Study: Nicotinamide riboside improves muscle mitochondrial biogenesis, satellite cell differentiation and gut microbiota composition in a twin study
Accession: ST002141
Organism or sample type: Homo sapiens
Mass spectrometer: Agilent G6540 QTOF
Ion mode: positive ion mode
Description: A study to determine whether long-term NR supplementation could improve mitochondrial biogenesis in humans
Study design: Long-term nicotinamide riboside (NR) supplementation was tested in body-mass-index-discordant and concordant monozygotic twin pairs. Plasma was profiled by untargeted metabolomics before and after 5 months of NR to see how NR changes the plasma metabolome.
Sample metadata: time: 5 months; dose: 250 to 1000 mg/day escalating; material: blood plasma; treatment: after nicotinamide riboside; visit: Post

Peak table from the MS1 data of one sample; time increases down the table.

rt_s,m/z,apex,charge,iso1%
214,472.574,5.1e2,-,-
214,759.572,4.9e2,-,-
214,308.116,4.8e2,-,-
214,370.879,4.7e2,-,-
214,290.906,4.6e2,-,-
214,440.382,4.5e2,-,-
214,262.254,4.1e2,-,-
214,296.118,4.1e2,-,-
214,782.569,4.1e2,-,-
214,294.899,4.0e2,-,-
215,496.340,1.6e3,-,-
215,244.191,1.1e3,-,-
215,276.196,1.1e3,-,-
215,269.977,9.7e2,-,-
215,334.311,6.9e2,-,-
215,170.854,6.4e2,-,-
215,363.143,6.3e2,-,-
215,181.133,6.2e2,-,-
215,758.569,5.9e2,-,-
215,174.096,5.5e2,-,-
215,219.068,5.3e2,-,-
215,310.134,4.9e2,-,-
215,504.206,4.5e2,-,-
215,101.060,4.4e2,-,-
215,336.323,1.7e3,1,32
215,437.121,1.1e3,1,32
215,468.581,7.1e2,-,-
215,346.130,7.0e2,-,-
215,318.718,5.7e2,-,-
215,544.508,5.4e2,-,-
215,417.192,5.1e2,-,-
215,990.105,4.9e2,-,-
215,320.963,4.6e2,-,-
215,275.095,4.3e2,-,-
215,182.082,4.2e2,-,-
215,859.571,3.9e2,-,-
216,380.337,1.8e3,1,28
216,527.435,1.2e3,-,-
216,122.081,1.0e3,-,-
216,604.384,8.9e2,1,51
216,817.711,7.3e2,-,-
216,322.713,7.2e2,-,-
216,365.344,5.9e2,-,-
216,224.129,5.3e2,-,-
216,815.718,5.2e2,-,-
216,262.165,4.8e2,-,-
216,796.782,4.6e2,-,-
216,311.187,4.2e2,-,-
216,836.644,4.0e2,-,-
216,283.176,3.8e2,-,-
216,483.409,1.2e3,-,-
216,394.650,9.2e2,-,-
216,275.733,8.7e2,-,-
216,414.615,7.3e2,-,-
216,547.398,6.3e2,-,-
216,615.487,6.2e2,-,-
216,242.221,5.7e2,-,-
216,497.344,5.3e2,-,-
216,168.121,5.0e2,-,-
216,672.524,4.7e2,-,-
216,223.061,4.4e2,-,-
216,346.071,4.3e2,-,-
216,548.504,4.3e2,-,-
216,162.075,4.0e2,-,-
216,525.137,4.0e2,-,-
217,470.579,8.3e2,-,-
217,675.675,6.7e2,-,-
217,289.290,6.2e2,-,-
217,114.055,6.2e2,-,-
217,266.105,6.0e2,-,-
217,364.306,4.6e2,-,-
217,81.988,3.9e2,-,-
218,114.065,9.6e2,-,-
218,226.179,8.3e2,-,-
218,350.114,6.4e2,-,-
218,279.028,6.2e2,-,-
218,473.138,5.1e2,-,-
218,528.432,4.3e2,-,-
218,196.023,1.4e3,-,-
218,322.286,7.4e2,-,-
218,702.536,5.3e2,-,-
218,297.240,5.2e2,-,-
218,798.781,5.1e2,-,-
218,392.651,4.9e2,-,-
218,111.092,4.5e2,-,-
218,396.648,4.4e2,-,-
219,369.385,6.7e2,-,-
219,277.732,5.6e2,-,-
219,155.118,5.3e2,-,-
219,89.060,5.1e2,-,-
219,195.150,5.1e2,-,-
219,208.169,4.3e2,-,-
219,309.298,3.8e2,-,-
219,199.063,1.2e3,-,-
219,333.301,5.1e2,-,-
219,193.142,5.0e2,-,-
219,800.776,4.0e2,-,-
220,380.339,1.7e3,-,-
220,614.483,1.5e3,-,-
220,305.046,6.1e2,-,-
220,248.780,4.6e2,-,-
220,206.191,4.2e2,-,-
221,453.397,8.8e2,-,-
221,628.500,8.1e2,-,-
221,375.098,7.2e2,-,-
221,288.229,7.1e2,-,-
221,282.280,6.7e2,-,-
221,819.711,5.4e2,-,-
221,498.399,5.0e2,-,-
221,338.148,3.9e2,-,-
221,273.049,1.9e3,-,-
221,556.442,1.4e3,-,-
221,658.511,7.9e2,-,-
221,304.060,5.2e2,-,-
221,114.091,4.8e2,-,-
221,210.160,4.8e2,-,-
221,222.113,4.3e2,-,-
221,251.183,4.0e2,-,-
222,571.461,8.9e2,-,-
222,363.311,7.2e2,-,-
222,109.076,5.6e2,-,-
222,794.789,4.8e2,-,-
222,410.351,4.5e2,-,-
222,131.118,2.2e3,-,-
222,272.234,6.3e2,-,-
222,402.101,6.3e2,-,-
222,358.091,4.6e2,-,-
222,385.347,3.9e2,-,-
223,351.330,9.3e2,-,-
223,707.492,8.7e2,-,-
223,239.149,8.4e2,-,-
223,122.054,8.4e2,-,-
223,320.714,7.1e2,-,-
224,600.468,1.2e3,-,-
224,377.325,1.1e3,-,-
224,311.314,8.4e2,-,-
224,469.393,7.7e2,-,-
224,425.367,6.7e2,-,-
224,195.186,6.0e2,-,-
224,679.509,4.4e2,-,-
224,124.087,2.3e3,-,-
224,285.298,6.3e2,-,-
224,234.221,5.0e2,-,-
225,452.394,2.1e3,-,-
225,540.447,1.6e3,-,-
225,537.536,1.1e3,1,42
225,203.064,6.1e2,-,-
225,391.343,5.8e2,-,-
225,356.077,4.3e2,-,-
226,663.453,1.7e3,-,-
226,439.382,1.4e3,-,-
226,262.252,5.9e2,-,-
226,171.150,4.7e2,-,-
226,142.098,4.2e2,-,-
226,81.988,3.9e2,-,-
226,195.123,1.9e3,-,-
226,164.074,1.3e3,-,-
226,167.153,4.9e2,-,-
226,286.127,4.6e2,-,-
226,701.407,3.8e2,-,-
227,226.159,1.4e3,-,-
227,658.509,8.7e2,-,-
227,147.050,5.8e2,-,-
227,242.224,5.3e2,-,-
227,570.457,2.2e3,-,-
227,308.295,1.8e3,-,-
227,513.418,6.9e2,-,-
227,391.283,6.9e2,-,-
227,708.497,5.4e2,-,-
227,358.092,4.7e2,-,-
227,392.290,4.4e2,-,-
228,422.306,4.6e2,-,-
229,227.173,1.2e3,-,-
229,246.784,6.9e2,-,-
230,136.112,1.2e3,-,-
230,364.302,4.9e2,-,-
230,584.474,1.3e3,-,-
230,158.153,7.6e2,-,-
230,410.342,4.3e2,-,-
232,203.159,6.3e2,-,-
232,128.071,5.2e2,-,-
232,365.342,4.0e2,-,-
232,440.384,3.9e2,-,-
232,202.155,2.2e3,-,-
232,212.144,9.0e2,-,-
232,230.186,5.9e2,-,-
233,166.084,1.4e3,-,-
233,127.086,6.1e2,-,-
233,175.108,1.5e3,-,-
233,226.160,1.1e3,-,-
233,336.313,9.7e2,-,-
233,213.196,6.5e2,-,-
233,157.171,6.0e2,-,-
233,234.223,5.8e2,-,-
233,150.128,5.1e2,-,-
233,688.518,4.8e2,-,-
234,237.232,7.0e2,-,-
234,665.461,3.9e2,-,-
234,528.435,3.9e2,-,-
234,572.461,3.8e2,-,-
235,229.198,4.5e2,-,-
235,497.425,9.7e2,-,-
235,585.473,5.3e2,-,-
235,281.090,5.2e2,-,-
235,356.076,4.2e2,-,-
236,557.445,6.5e2,-,-
236,122.055,5.4e2,-,-
236,601.471,5.2e2,-,-
236,155.118,4.8e2,-,-
237,239.149,1.0e3,-,-
237,141.066,6.1e2,-,-
237,181.134,5.4e2,-,-
237,213.144,4.7e2,-,-
237,162.128,4.2e2,-,-
237,81.988,3.9e2,-,-
238,228.196,2.0e3,-,-
238,227.175,1.3e3,-,-
238,199.129,8.7e2,-,-
238,188.139,8.5e2,-,-
238,114.056,7.6e2,-,-
238,402.096,5.5e2,-,-
238,262.256,4.9e2,-,-
238,243.208,4.7e2,-,-
238,290.286,4.6e2,-,-
238,171.150,4.0e2,-,-
238,364.341,1.5e3,-,-
238,644.493,7.8e2,-,-
238,378.323,7.1e2,-,-
238,316.321,6.4e2,-,-
238,229.200,5.9e2,-,-
238,272.233,5.5e2,-,-
238,309.298,5.2e2,-,-
238,210.160,4.5e2,-,-
239,192.138,2.2e3,-,-
239,350.326,2.0e3,-,-
239,312.326,8.9e2,-,-
239,339.347,8.9e2,-,-
239,282.280,7.3e2,-,-
239,428.383,6.6e2,-,-
239,513.422,6.0e2,-,-
239,211.144,4.9e2,-,-
240,178.086,2.1e3,-,-
240,380.337,1.8e3,-,-
240,288.290,1.8e3,-,-
240,395.356,1.3e3,-,-
240,409.371,8.1e2,-,-
240,382.378,7.9e2,-,-
240,168.123,6.8e2,-,-
240,205.129,6.0e2,-,-
240,440.382,5.7e2,-,-
240,319.283,4.1e2,-,-
240,96.921,7.6e2,-,-
240,179.091,5.2e2,-,-
241,227.171,8.2e2,-,-
241,276.196,7.0e2,-,-
241,256.173,6.6e2,-,-
241,153.139,5.1e2,-,-
241,325.202,4.7e2,-,-
241,484.403,4.4e2,-,-
241,223.218,4.3e2,-,-
241,512.416,2.0e3,-,-
241,237.231,7.0e2,-,-
241,300.202,6.8e2,-,-
241,158.155,5.8e2,-,-
241,337.145,5.7e2,-,-
242,193.143,7.0e2,-,-
242,283.176,5.9e2,-,-
242,208.171,4.9e2,-,-
243,708.495,4.6e2,-,-
244,205.153,6.1e2,-,-
244,644.498,5.9e2,-,-
244,131.163,5.8e2,-,-
244,126.110,5.6e2,-,-
244,391.340,5.4e2,-,-
244,235.165,2.2e3,-,-
244,176.140,9.3e2,-,-
244,350.290,4.4e2,-,-
245,174.124,1.7e3,-,-
245,140.068,1.2e3,-,-
245,80.948,4.1e2,-,-
246,139.123,1.6e3,-,-
246,157.098,6.5e2,-,-
246,659.514,4.6e2,-,-
246,181.171,4.6e2,-,-
246,203.064,5.1e2,-,-
247,266.223,1.1e3,-,-
247,171.148,6.3e2,-,-
247,513.416,5.6e2,-,-
247,237.170,5.1e2,-,-
248,129.102,1.0e3,-,-
248,378.327,5.4e2,-,-
248,675.676,4.3e2,-,-
248,359.124,4.1e2,-,-
248,496.421,2.2e3,-,-
248,242.222,1.0e3,-,-
248,333.300,6.0e2,-,-
248,365.343,4.7e2,-,-
248,146.092,4.3e2,-,-
248,410.348,3.8e2,-,-
249,382.378,5.9e2,-,-
249,664.458,9.7e2,-,-
249,234.222,5.5e2,-,-
249,282.279,5.1e2,-,-
249,152.070,4.1e2,-,-
250,151.096,2.2e3,-,-
250,272.234,5.9e2,-,-
251,340.261,5.2e2,-,-
251,343.295,4.0e2,-,-
251,679.512,1.1e3,-,-
251,428.336,1.0e3,1,27
251,175.072,8.7e2,-,-
251,142.097,6.5e2,-,-
251,169.133,4.9e2,-,-
251,325.201,4.2e2,-,-
251,453.342,4.1e2,-,-
252,143.118,9.8e2,-,-
252,513.420,5.5e2,-,-
252,243.208,5.9e2,-,-
252,201.159,5.6e2,-,-
252,158.154,5.6e2,-,-
252,199.182,4.2e2,-,-
253,84.080,2.1e3,-,-
253,828.532,9.4e2,-,-
253,496.343,8.7e2,1,34
253,226.184,8.5e2,-,-
253,237.234,6.4e2,-,-
253,266.106,4.3e2,-,-
253,199.128,4.3e2,-,-
254,312.156,8.5e2,-,-
254,541.450,6.9e2,-,-
254,257.222,5.7e2,-,-
254,557.446,5.6e2,-,-
254,246.107,4.8e2,-,-
254,430.158,4.7e2,-,-
254,440.381,4.6e2,-,-
254,181.135,4.4e2,-,-
254,149.060,2.1e3,-,-
254,175.108,1.0e3,-,-
254,210.050,8.3e2,-,-
254,529.222,5.5e2,-,-
254,351.330,5.4e2,-,-
254,392.243,5.4e2,-,-
254,195.186,4.5e2,-,-
255,103.054,8.8e2,-,-
255,243.288,8.0e2,-,-
255,258.109,7.7e2,-,-
255,282.280,5.7e2,-,-
255,224.132,5.4e2,-,-
255,829.537,5.4e2,-,-
255,283.175,5.0e2,-,-
255,116.072,5.0e2,-,-
255,347.314,5.0e2,-,-
255,402.097,4.6e2,-,-
255,213.195,4.6e2,-,-
255,114.091,4.5e2,-,-
255,276.195,6.9e2,-,-
255,111.091,5.9e2,-,-
255,256.173,5.1e2,-,-
255,672.528,4.1e2,-,-
256,244.191,1.0e3,-,-
256,210.161,6.2e2,-,-
256,322.284,5.6e2,-,-
256,392.248,4.5e2,-,-
256,356.079,3.9e2,-,-
256,107.070,3.8e2,-,-
257,565.566,6.0e2,-,-
257,193.143,5.9e2,-,-
257,428.387,4.7e2,-,-
257,234.220,3.9e2,-,-
258,172.098,7.8e2,-,-
258,336.319,7.5e2,-,-
258,109.076,6.1e2,-,-
258,205.155,4.7e2,-,-
258,469.433,3.9e2,-,-
259,794.549,1.1e3,1,45
259,394.165,8.3e2,-,-
259,364.144,6.6e2,-,-
259,780.634,6.2e2,-,-
259,251.189,4.4e2,-,-
259,396.357,4.4e2,-,-
259,196.144,4.4e2,-,-
259,114.056,1.2e3,-,-
259,153.101,5.5e2,-,-
259,425.370,5.0e2,-,-
259,193.140,4.3e2,-,-
259,495.240,4.2e2,-,-
259,182.081,4.1e2,-,-
259,424.203,3.9e2,-,-
260,172.100,8.0e2,-,-
260,157.134,7.0e2,-,-
260,208.133,4.7e2,-,-
260,281.115,4.1e2,-,-
260,249.135,1.3e3,-,-
260,239.149,1.0e3,-,-
260,162.126,7.4e2,-,-
260,473.134,5.6e2,-,-
260,710.208,4.9e2,-,-
261,409.188,2.2e3,1,29
261,142.065,1.5e3,-,-
261,170.060,1.3e3,-,-
